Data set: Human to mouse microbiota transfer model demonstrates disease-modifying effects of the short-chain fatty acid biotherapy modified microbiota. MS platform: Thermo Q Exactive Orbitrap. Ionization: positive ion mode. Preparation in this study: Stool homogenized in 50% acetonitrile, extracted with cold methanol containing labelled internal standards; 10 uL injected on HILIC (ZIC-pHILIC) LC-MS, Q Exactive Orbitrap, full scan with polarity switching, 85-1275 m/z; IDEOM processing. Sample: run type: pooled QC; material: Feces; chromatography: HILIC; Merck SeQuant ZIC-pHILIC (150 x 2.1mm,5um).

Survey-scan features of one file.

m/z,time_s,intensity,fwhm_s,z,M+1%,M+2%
340.3036,955,2.9e5,7,-,-,-
88.0394,955,2.9e5,13,-,-,-
340.2266,955,2.9e5,9,-,-,-
198.0856,955,2.2e5,12,-,-,-
184.0124,955,2.2e5,4,-,-,-
189.9942,955,2.2e5,11,-,-,-
365.1064,955,1.7e5,21,-,-,-
292.9094,955,1.7e5,10,-,-,-
255.9782,955,1.5e5,9,-,-,-
178.9034,955,1.5e5,15,-,-,-
257.1504,957,2.0e5,12,-,-,-
171.9959,957,1.7e5,9,-,-,-
160.1814,957,1.7e5,37,-,-,-
113.0712,957,1.5e5,12,-,-,-
303.1784,958,2.3e5,21,-,-,-
253.0092,958,2.1e5,14,-,-,-
189.1724,958,1.4e5,43,-,-,-
179.1072,959,1.6e5,29,-,-,-
106.0540,959,1.4e5,5,-,-,-
319.1619,960,2.6e5,14,-,-,-
363.0377,960,2.1e5,14,-,-,-
208.0612,960,1.6e5,22,-,-,-
146.1718,960,1.5e5,24,-,-,-
209.0693,960,1.4e5,28,-,-,-
290.0889,961,7.3e5,52,-,-,-
184.0073,961,2.6e5,19,-,-,-
298.1763,961,2.1e5,15,-,-,-
112.1123,961,1.9e5,42,-,-,-
197.1295,961,1.6e5,9,-,-,-
702.4978,961,1.6e5,6,-,-,-
400.2447,962,3.1e5,109,-,-,-
143.0303,962,2.0e5,22,-,-,-
222.1369,962,1.5e5,16,-,-,-
275.1730,963,2.7e5,17,-,-,-
341.0556,964,5.0e5,13,-,-,-
184.1071,964,4.9e5,21,-,-,-
156.1024,964,2.2e5,9,-,-,-
102.0341,964,1.4e5,10,-,-,-
475.2039,965,1.9e5,16,-,-,-
252.0487,966,5.5e5,33,-,-,-
336.0995,966,5.1e5,13,-,-,-
417.1395,966,3.9e5,17,-,-,-
260.9927,966,2.0e5,17,-,-,-
542.2215,966,2.0e5,15,-,-,-
179.9830,966,1.7e5,16,-,-,-
184.0391,966,1.5e5,10,-,-,-
232.1665,966,1.4e5,46,-,-,-
248.0885,967,2.6e5,15,-,-,-
300.9858,967,2.2e5,15,-,-,-
305.0284,967,2.2e5,10,-,-,-
120.9664,967,1.5e5,19,-,-,-
111.0555,967,1.4e5,10,-,-,-
411.1135,967,1.4e5,7,-,-,-
221.0006,968,3.4e5,18,-,-,-
246.1569,968,2.1e5,21,-,-,-
201.9649,968,1.8e5,15,-,-,-
281.9403,968,1.6e5,19,-,-,-
296.0301,969,1.3e6,14,1,10,-
185.9908,969,8.7e5,20,-,-,-
293.0848,969,6.1e5,14,-,-,-
205.0231,969,2.9e5,15,-,-,-
279.0037,969,2.0e5,13,-,-,-
327.0104,969,1.8e5,15,-,-,-
138.0554,969,1.5e5,11,-,-,-
158.1657,970,4.9e5,67,-,-,-
241.9483,970,2.3e5,17,-,-,-
283.0463,970,2.1e5,17,-,-,-
245.0155,970,1.5e5,5,-,-,-
95.0605,970,1.4e5,64,-,-,-
392.2884,970,1.4e5,27,-,-,-
207.9728,971,5.3e5,20,-,-,-
254.1866,971,4.9e5,71,-,-,-
159.6053,971,2.4e5,13,-,-,-
278.0643,971,2.0e5,26,-,-,-
247.9652,971,1.9e5,15,-,-,-
225.9711,971,1.7e5,19,-,-,-
389.1327,972,1.1e6,13,1,16,-
502.2516,972,5.2e5,13,-,-,-
221.0775,972,2.9e5,14,-,-,-
144.0660,973,2.5e5,23,-,-,-
134.0815,973,1.7e5,18,-,-,-
212.1123,974,2.8e5,18,-,-,-
109.0287,974,1.8e5,16,-,-,-
219.9663,974,1.7e5,18,-,-,-
318.2032,974,6.8e5,18,1,20,-
212.1289,974,3.6e5,10,-,-,-
184.0424,974,3.5e5,9,-,-,-
328.0470,974,3.4e5,21,-,-,-
212.0687,974,2.5e5,17,-,-,-
503.2546,974,2.3e5,12,-,-,-
309.0591,974,2.2e5,18,-,-,-
521.1641,974,1.7e5,25,-,-,-
129.0662,974,1.6e5,28,-,-,-
242.1868,974,1.5e5,6,-,-,-
202.9221,975,5.5e5,58,-,-,-
212.1228,975,2.1e5,18,-,-,-
265.9636,975,1.8e5,21,-,-,-
404.1900,975,1.8e5,14,-,-,-
252.1444,975,1.8e5,33,-,-,-
405.1992,975,1.7e5,15,-,-,-
234.9181,975,1.4e5,9,-,-,-
212.1170,976,4.3e5,61,-,-,-
212.0628,976,2.7e5,7,-,-,-
789.6203,976,2.4e5,33,-,-,-
544.2089,976,2.0e5,19,-,-,-
100.1123,976,1.8e5,10,-,-,-
263.1357,976,1.5e5,12,-,-,-
278.1243,976,1.4e5,23,-,-,-
272.6079,977,6.4e5,13,-,-,-
513.0128,977,1.8e5,9,-,-,-
528.1891,977,1.7e5,15,-,-,-
142.0517,977,1.4e5,39,-,-,-
289.1628,978,4.8e5,14,-,-,-
346.0413,978,4.6e5,13,-,-,-
112.0511,978,3.3e5,9,-,-,-
124.0162,978,2.7e5,11,-,-,-
506.9985,978,2.0e5,7,-,-,-
324.0596,979,1.0e6,14,-,-,-
491.0323,979,3.7e5,15,-,-,-
312.0723,979,2.8e5,16,-,-,-
469.0513,980,7.4e5,14,1,13,-
261.1567,980,2.7e5,14,-,-,-
270.1818,980,1.7e5,25,-,-,-
197.0092,980,1.6e5,37,-,-,-
234.1455,981,8.1e5,15,-,-,-
270.0835,981,2.2e5,34,-,-,-
132.9651,982,1.7e5,175,-,-,-
325.1612,982,1.7e5,11,-,-,-
238.8980,983,1.7e5,6,-,-,-
262.1399,984,6.3e5,13,-,-,-
262.1521,984,2.0e5,11,-,-,-
186.9125,984,1.5e5,9,-,-,-
273.0377,986,6.9e5,17,-,-,-
304.1622,986,6.6e5,11,-,-,-
237.0162,986,2.7e5,12,-,-,-
172.1167,986,1.8e5,57,-,-,-
261.0377,987,4.5e5,18,-,-,-
243.0269,987,4.1e5,25,-,-,-
290.1463,987,2.1e5,13,-,-,-
212.1298,988,2.9e5,11,-,-,-
219.0059,988,2.4e5,16,-,-,-
261.1448,988,2.2e5,9,-,-,-
113.1075,988,1.7e5,23,-,-,-
162.0766,989,5.0e5,368,-,-,-
283.0198,989,3.0e5,29,-,-,-
815.6992,989,2.7e5,66,-,-,-
172.1337,989,2.6e5,228,-,-,-
398.8310,989,2.2e5,11,-,-,-
319.8991,989,1.9e5,5,-,-,-
176.9242,989,1.7e5,55,-,-,-
229.1818,989,1.7e5,96,-,-,-
496.8084,989,1.7e5,31,-,-,-
180.0874,990,3.8e5,164,-,-,-
184.0471,990,2.7e5,10,-,-,-
291.0480,990,2.3e5,16,-,-,-
358.1437,990,2.2e5,10,-,-,-
212.0628,990,2.0e5,10,-,-,-
340.1924,990,1.5e5,10,-,-,-
280.1650,990,1.4e5,14,-,-,-
184.1031,991,2.9e5,12,-,-,-
166.0507,991,2.2e5,26,-,-,-
354.8675,991,2.1e5,27,-,-,-
379.9166,991,2.0e5,11,-,-,-
246.1342,991,1.4e5,7,-,-,-
308.0763,992,2.1e5,13,-,-,-
136.9314,992,1.6e5,28,-,-,-
148.0608,993,3.8e5,21,-,-,-
297.9172,993,2.4e5,42,-,-,-
342.2664,993,1.8e5,40,-,-,-
313.0300,993,3.8e5,14,-,-,-
217.9507,993,3.8e5,68,-,-,-
275.9351,993,3.2e5,17,-,-,-
458.8559,993,2.1e5,22,-,-,-
480.8389,993,2.0e5,24,-,-,-
380.8592,993,1.8e5,22,-,-,-
259.9575,993,1.7e5,28,-,-,-
430.8629,993,1.7e5,15,-,-,-
734.5700,993,1.7e5,22,-,-,-
572.8013,993,1.6e5,22,-,-,-
174.1129,993,1.5e5,11,-,-,-
203.0074,994,1.5e6,33,-,-,-
146.9808,994,1.4e6,299,-,-,-
204.1348,994,6.5e5,19,-,-,-
240.9255,994,5.8e5,27,-,-,-
340.3034,994,3.1e5,44,-,-,-
158.9224,994,3.0e5,36,-,-,-
228.1961,994,3.0e5,230,-,-,-
236.9953,994,2.1e5,16,-,-,-
373.9117,994,2.1e5,14,-,-,-
556.8323,994,1.6e5,18,-,-,-
195.9690,995,3.4e5,26,-,-,-
474.8276,995,2.4e5,24,-,-,-
340.2043,995,1.9e5,14,-,-,-
338.9032,996,3.1e5,19,-,-,-
205.0048,996,2.5e5,26,-,-,-
414.8847,996,1.9e5,18,-,-,-
221.0177,996,1.9e5,12,-,-,-
179.9913,996,1.8e5,33,-,-,-
198.9441,996,1.7e5,28,-,-,-
758.5688,996,1.4e5,43,-,-,-
478.8359,996,1.4e5,11,-,-,-
205.0823,997,7.0e5,12,-,-,-
176.9620,997,3.6e5,16,-,-,-
436.8678,997,2.4e5,17,-,-,-
310.0889,997,2.3e5,13,-,-,-
376.8501,997,1.9e5,15,-,-,-
161.9805,997,1.8e5,27,-,-,-
594.7849,997,1.7e5,25,-,-,-
373.5487,997,1.4e5,13,-,-,-
218.9848,998,1.4e6,28,-,-,-
212.1289,998,3.7e5,5,-,-,-
300.9844,998,2.7e5,25,-,-,-
452.8449,998,2.6e5,17,-,-,-
360.8845,998,2.5e5,24,-,-,-
278.1241,998,1.8e5,34,-,-,-
339.1448,998,1.7e5,25,-,-,-
262.9074,999,7.8e5,39,-,-,-
177.9581,999,6.4e5,35,-,-,-
100.1124,999,2.3e5,153,-,-,-
278.9103,999,1.6e5,19,-,-,-
204.0876,999,1.6e5,24,-,-,-
316.9620,999,1.5e5,24,-,-,-
589.0457,1000,2.9e5,15,-,-,-
204.0086,1000,2.6e5,26,-,-,-
228.1235,1000,1.4e5,41,-,-,-
276.1561,1001,5.6e5,24,-,-,-
157.0112,1001,4.9e5,10,-,-,-
382.8666,1001,2.8e5,32,-,-,-
186.0169,1001,2.6e5,12,-,-,-
212.0625,1001,1.8e5,6,-,-,-
814.6886,1001,1.8e5,43,-,-,-
234.1852,1001,1.7e5,51,-,-,-
584.0900,1002,1.2e6,16,1,20,-
405.0098,1002,3.9e5,17,-,-,-
303.0484,1002,2.5e5,21,-,-,-
422.0368,1002,2.0e5,16,-,-,-
184.0472,1002,1.8e5,6,-,-,-
357.9348,1002,1.7e5,25,-,-,-
313.1763,1002,1.5e5,12,-,-,-
277.9681,1002,1.4e5,25,-,-,-
343.7064,1002,1.4e5,20,-,-,-
88.0758,1004,2.2e5,61,-,-,-
256.1382,1004,1.9e5,47,-,-,-
156.0665,1004,1.7e5,50,-,-,-
744.0839,1005,1.2e6,16,1,29,-
315.1556,1005,3.8e5,17,-,-,-
278.8816,1005,2.2e5,29,-,-,-
265.1589,1005,1.7e5,13,-,-,-
300.8923,1005,1.7e5,22,-,-,-
304.1621,1006,8.4e5,14,1,17,-
291.1307,1006,3.8e5,9,-,-,-
293.0846,1007,3.9e5,16,-,-,-
399.1452,1007,2.7e5,21,-,-,-
462.3513,1008,1.7e5,27,-,-,-
337.1729,1008,1.6e5,19,-,-,-
319.1143,1010,1.8e5,18,-,-,-
330.0741,1010,1.5e5,58,-,-,-
247.1407,1011,7.6e5,12,-,-,-
241.1170,1011,1.6e5,16,-,-,-
347.2294,1012,1.4e6,15,1,18,-
232.1412,1014,3.8e5,18,-,-,-
191.0670,1015,9.4e5,14,-,-,-
213.0489,1015,2.2e5,14,-,-,-
340.3280,1016,2.1e5,20,-,-,-
303.9217,1016,1.8e5,49,-,-,-
164.9305,1018,6.8e5,82,-,-,-
427.0957,1018,1.9e5,15,-,-,-
478.2263,1018,1.7e5,19,-,-,-
184.0910,1018,1.4e5,9,-,-,-
180.9046,1019,2.2e5,33,-,-,-
284.8898,1019,1.7e5,26,-,-,-
398.3253,1019,1.5e5,8,-,-,-
146.0816,1020,6.1e5,397,-,-,-
217.1079,1021,3.8e5,401,-,-,-
223.9553,1021,2.0e5,26,-,-,-
340.1816,1021,1.7e5,10,-,-,-
453.4101,1021,1.6e5,37,-,-,-
277.1041,1022,4.1e5,13,-,-,-
239.9324,1022,1.7e5,43,-,-,-
210.1373,1022,1.4e5,31,-,-,-
279.6870,1023,1.1e6,27,2,34,-
290.1463,1023,3.5e5,11,-,-,-
375.2398,1023,2.7e5,157,-,-,-
508.0037,1023,1.9e5,25,-,-,-
201.9734,1024,3.4e5,60,-,-,-
345.1664,1024,3.1e5,16,-,-,-
453.2784,1024,1.5e5,14,-,-,-
261.1449,1025,2.7e5,11,-,-,-
212.0610,1025,2.3e5,12,-,-,-
218.1255,1026,2.2e5,14,-,-,-
305.0015,1026,1.9e5,15,-,-,-
283.0197,1027,8.8e5,14,1,8,-
261.0377,1027,7.5e5,14,-,-,-
225.0164,1028,6.1e5,13,-,-,-
186.9126,1028,2.4e5,77,-,-,-
222.9213,1028,2.1e5,71,-,-,-
340.2041,1028,1.6e5,30,-,-,-
442.1477,1028,1.4e5,19,-,-,-
278.0642,1029,8.5e5,15,-,-,-
243.0270,1029,4.9e5,12,-,-,-
127.0393,1029,3.7e5,14,-,-,-
198.9064,1030,2.4e5,80,-,-,-
305.0989,1031,3.2e5,13,-,-,-
340.3033,1032,3.0e5,20,-,-,-
165.0684,1032,2.2e5,22,-,-,-
284.1978,1033,1.4e5,54,-,-,-
238.8980,1035,1.8e5,23,-,-,-
212.1764,1035,1.5e5,21,-,-,-
212.0789,1037,2.0e5,8,-,-,-
302.5664,1037,1.7e5,7,-,-,-
235.0814,1039,4.9e5,21,-,-,-
236.0734,1039,3.1e5,23,-,-,-
210.1496,1039,1.5e5,13,-,-,-
484.1175,1040,1.8e5,15,-,-,-
209.0694,1040,1.4e5,19,-,-,-
159.0406,1041,1.3e6,13,-,-,-
340.0818,1041,8.2e5,13,1,14,-
326.0495,1041,4.2e5,13,-,-,-
88.0394,1041,2.6e5,14,-,-,-
279.1562,1042,8.2e5,23,1,16,-
215.0072,1042,7.5e5,12,-,-,-
362.0636,1042,1.8e5,11,-,-,-
657.1219,1042,1.7e5,13,-,-,-
635.1414,1043,4.7e5,14,1,29,-
116.0345,1043,4.0e5,13,-,-,-
212.1123,1043,2.1e5,10,-,-,-
193.0957,1043,2.0e5,15,-,-,-
410.1211,1043,1.8e5,12,-,-,-
340.3387,1043,1.6e5,9,-,-,-
405.1992,1043,1.4e5,36,-,-,-
310.0754,1044,8.7e5,15,1,15,-
212.1233,1044,1.7e5,6,-,-,-
131.0455,1044,1.7e5,13,-,-,-
221.0156,1045,3.7e5,13,-,-,-
290.2084,1045,2.2e5,81,-,-,-
155.0820,1045,1.8e5,86,-,-,-
138.0554,1045,4.6e5,17,-,-,-
308.5845,1045,1.5e5,10,-,-,-
347.1678,1045,1.4e5,17,-,-,-
219.0273,1046,1.1e6,16,1,9,-
244.0797,1046,7.8e5,17,1,12,-
198.0979,1046,3.6e5,17,-,-,-
212.0684,1046,2.0e5,41,-,-,-
300.1083,1047,3.1e5,16,-,-,-
187.0008,1048,2.2e5,12,-,-,-
143.0820,1049,1.5e5,29,-,-,-
340.3033,1050,2.7e5,11,-,-,-
265.1771,1052,1.4e5,97,-,-,-
240.1711,1053,1.6e5,21,-,-,-
484.2772,1054,4.4e5,16,-,-,-
319.1617,1054,1.6e5,22,-,-,-
166.0462,1055,2.3e5,6,-,-,-
148.0397,1056,1.5e5,7,-,-,-
212.1288,1057,2.5e5,4,-,-,-
144.9279,1058,4.2e5,84,-,-,-
243.0269,1058,1.7e5,12,-,-,-
260.0538,1058,1.4e5,14,-,-,-
277.1040,1059,2.0e5,11,-,-,-
453.2784,1059,1.6e5,39,-,-,-
254.1868,1061,4.1e5,97,-,-,-
205.1189,1061,3.4e5,14,-,-,-
340.1922,1061,2.7e5,4,2,42,-
212.0624,1061,2.3e5,3,-,-,-
244.2024,1061,1.6e5,121,-,-,-
239.1064,1063,5.7e5,4,-,-,-
260.8800,1063,1.7e5,54,-,-,-
340.3162,1068,1.6e5,24,-,-,-
96.9575,1069,4.9e5,52,-,-,-
263.0881,1069,1.9e5,21,-,-,-
342.2663,1070,1.5e5,31,-,-,-
158.1546,1071,2.4e5,116,-,-,-
268.8938,1072,3.5e5,56,-,-,-
94.0453,1073,2.5e5,7,-,-,-
122.5475,1073,2.0e5,5,-,-,-
178.9036,1073,1.9e5,13,-,-,-
168.9466,1074,2.9e5,58,-,-,-
249.0724,1076,4.8e5,15,-,-,-
321.7013,1076,3.6e5,30,-,-,-
130.9669,1076,2.8e5,293,-,-,-
234.9183,1076,1.7e5,65,-,-,-
218.8961,1076,1.4e5,58,-,-,-
453.4102,1077,1.4e5,70,-,-,-
147.1688,1078,4.8e5,103,-,-,-
292.9090,1078,1.8e5,39,-,-,-
276.1566,1079,2.0e5,14,-,-,-
212.0682,1080,1.7e5,5,-,-,-
277.7314,1080,1.6e5,64,-,-,-
304.1623,1081,4.7e5,15,-,-,-
129.1389,1081,4.7e5,114,-,-,-
285.7432,1081,2.4e5,25,-,-,-
332.2586,1082,1.6e5,19,-,-,-
220.9199,1084,1.6e5,43,-,-,-
202.9225,1085,6.7e5,61,-,-,-
186.9447,1087,4.7e5,68,-,-,-
103.1232,1087,2.1e5,71,-,-,-
212.0568,1087,1.6e5,12,-,-,-
337.1727,1089,5.6e5,32,-,-,-
212.1290,1090,2.3e5,6,-,-,-
340.3280,1090,2.3e5,5,-,-,-
203.9563,1090,1.8e5,46,-,-,-
